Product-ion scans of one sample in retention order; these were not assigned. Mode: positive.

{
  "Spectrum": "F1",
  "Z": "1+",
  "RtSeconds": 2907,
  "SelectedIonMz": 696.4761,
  "mzs": [184.073, 185.076, 193.157, 221.153, 222.157, 227.199, 307.111, 363.171, 364.174, 419.233, 420.237, 460.270, 475.294, 480.239, 481.245, 495.261, 510.247, 527.254, 528.257, 536.299, 537.310, 556.323, 583.315, 584.319, 592.361, 640.384, 648.424, 660.636],
  "intensities": [20, 7, 10, 40, 21, 7, 9, 51, 51, 27, 28, 8, 8, 12, 10, 6, 7, 40, 100, 20, 12, 8, 21, 85, 27, 27, 18, 8]
}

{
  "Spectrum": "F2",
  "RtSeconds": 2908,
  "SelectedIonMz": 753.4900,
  "mzs": [146.981, 147.985, 172.096, 184.073, 201.109, 211.114, 233.175, 337.096, 361.089, 367.302, 400.244, 439.218, 447.977, 477.318, 527.089, 542.731, 547.473, 548.474, 553.275, 561.999, 569.453, 570.456, 675.442, 693.441, 694.448],
  "intensities": [94, 5, 2, 11, 1, 1, 1, 1, 1, 1, 1, 2, 1, 1, 1, 1, 4, 36, 1, 1, 15, 100, 1, 6, 62]
}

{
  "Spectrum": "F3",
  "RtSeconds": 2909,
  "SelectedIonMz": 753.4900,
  "mzs": [184.002, 569.514, 570.510, 693.533, 694.497, 695.451, 706.600],
  "intensities": [1, 15, 18, 94, 100, 3, 1]
}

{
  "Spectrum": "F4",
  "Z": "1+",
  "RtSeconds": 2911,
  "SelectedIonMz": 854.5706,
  "mzs": [184.041, 287.110, 307.333, 450.403, 476.564, 526.309, 550.571, 588.457, 599.448, 671.708, 683.862, 711.745, 713.819, 714.690, 753.692, 759.539, 767.602, 768.616, 769.638, 794.825, 795.769, 796.665, 808.668, 819.739, 820.747, 822.805, 836.744, 837.762],
  "intensities": [64, 3, 2, 2, 2, 3, 2, 2, 8, 5, 2, 2, 3, 2, 19, 2, 100, 4, 19, 8, 8, 5, 2, 2, 6, 3, 22, 25]
}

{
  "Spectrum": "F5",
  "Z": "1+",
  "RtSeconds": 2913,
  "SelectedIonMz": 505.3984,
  "mzs": [123.159, 151.178, 267.206, 277.328, 282.051, 283.195, 287.161, 321.344, 333.334, 377.389, 417.259, 427.438, 431.497, 443.436, 445.421, 447.529, 448.404, 449.409, 458.731, 460.529, 461.557, 469.541, 470.286, 473.478, 477.700, 487.487, 488.490, 496.996],
  "intensities": [3, 2, 2, 2, 2, 4, 3, 4, 2, 2, 4, 4, 5, 4, 5, 8, 6, 20, 2, 2, 2, 5, 3, 4, 2, 100, 9, 6]
}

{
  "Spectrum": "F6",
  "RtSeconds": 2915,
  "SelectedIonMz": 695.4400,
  "mzs": [137.095, 184.073, 185.076, 186.077, 193.158, 221.153, 227.200, 228.203, 255.231, 256.234, 257.238, 307.108, 363.171, 403.202, 419.233, 459.264, 471.192, 479.234, 480.240, 499.260, 527.254, 535.295, 536.303, 555.322, 583.316, 591.357, 639.379, 647.420],
  "intensities": [6, 67, 23, 14, 11, 56, 13, 11, 14, 13, 7, 20, 100, 7, 28, 7, 7, 10, 10, 9, 52, 12, 7, 7, 29, 13, 8, 7]
}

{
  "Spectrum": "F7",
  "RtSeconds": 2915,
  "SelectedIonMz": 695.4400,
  "mzs": [184.097, 185.097, 227.229, 228.186, 255.253, 256.270, 336.270, 363.218, 419.287, 475.381, 509.334, 565.405, 570.558, 571.598, 583.406, 591.441, 593.465, 611.486, 621.439, 639.477, 640.187, 647.525, 661.534, 677.544],
  "intensities": [5, 1, 2, 1, 2, 2, 2, 5, 14, 16, 2, 2, 3, 1, 15, 2, 1, 1, 3, 100, 4, 43, 3, 5]
}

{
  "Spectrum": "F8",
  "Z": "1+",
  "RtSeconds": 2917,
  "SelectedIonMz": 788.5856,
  "mzs": [184.002, 184.908, 476.416, 478.407, 504.022, 522.349, 601.655, 602.618, 603.568, 604.399, 605.557, 647.581, 657.582, 675.589, 676.678, 703.564, 728.547, 729.555, 730.669, 732.469, 744.888, 745.538, 752.632, 753.645, 756.518, 769.786, 770.784, 771.730],
  "intensities": [40, 2, 2, 1, 1, 2, 7, 10, 100, 3, 3, 16, 1, 1, 2, 2, 2, 19, 30, 5, 2, 3, 2, 2, 4, 3, 11, 9]
}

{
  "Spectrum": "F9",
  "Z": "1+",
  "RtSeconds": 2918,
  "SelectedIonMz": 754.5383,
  "mzs": [184.044, 185.067, 571.586, 694.570, 695.599, 696.574],
  "intensities": [100, 12, 2, 2, 11, 8]
}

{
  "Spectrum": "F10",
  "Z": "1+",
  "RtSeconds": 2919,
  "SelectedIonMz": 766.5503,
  "mzs": [184.061, 267.330, 299.291, 337.384, 341.325, 354.431, 372.380, 373.453, 403.267, 455.427, 583.557, 608.674, 623.478, 624.891, 625.616, 636.541, 642.755, 668.738, 678.587, 679.522, 690.600, 706.903, 707.538, 708.718, 730.795, 747.920, 748.846, 749.647],
  "intensities": [100, 3, 3, 6, 4, 5, 22, 12, 4, 3, 9, 4, 6, 5, 66, 3, 5, 6, 3, 48, 3, 21, 86, 17, 4, 7, 31, 55]
}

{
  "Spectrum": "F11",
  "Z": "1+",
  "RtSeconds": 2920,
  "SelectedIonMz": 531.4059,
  "mzs": [111.111, 123.063, 125.139, 167.110, 169.207, 185.201, 255.225, 273.208, 273.833, 291.243, 345.232, 345.972, 363.239, 419.435, 471.503, 475.379, 512.625, 513.506, 514.567],
  "intensities": [8, 2, 3, 5, 1, 4, 1, 41, 2, 34, 100, 6, 2, 2, 1, 8, 6, 58, 2]
}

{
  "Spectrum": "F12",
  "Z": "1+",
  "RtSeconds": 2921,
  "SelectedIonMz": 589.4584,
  "mzs": [135.154, 251.284, 263.258, 265.306, 313.357, 321.335, 325.296, 339.392, 341.262, 353.315, 457.374, 459.424, 477.514, 497.505, 500.919, 515.465, 516.768, 529.530, 531.481, 533.468, 543.568, 545.522, 553.686, 557.635, 561.525, 570.664, 571.589, 572.531],
  "intensities": [3, 6, 3, 10, 8, 3, 4, 18, 3, 8, 5, 5, 7, 4, 4, 9, 3, 14, 45, 14, 5, 5, 7, 5, 3, 13, 100, 8]
}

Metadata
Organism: Homo sapiens
Acquired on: LTQ Orbitrap Velos
Preparation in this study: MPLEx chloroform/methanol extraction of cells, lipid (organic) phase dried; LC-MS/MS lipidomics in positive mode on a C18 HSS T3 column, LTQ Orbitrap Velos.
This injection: time: 36 h; material: primary lung fibroblasts; treatment: mock infection (control); method: lipidomics LC-MS/MS, HSST3 column, positive mode
Project: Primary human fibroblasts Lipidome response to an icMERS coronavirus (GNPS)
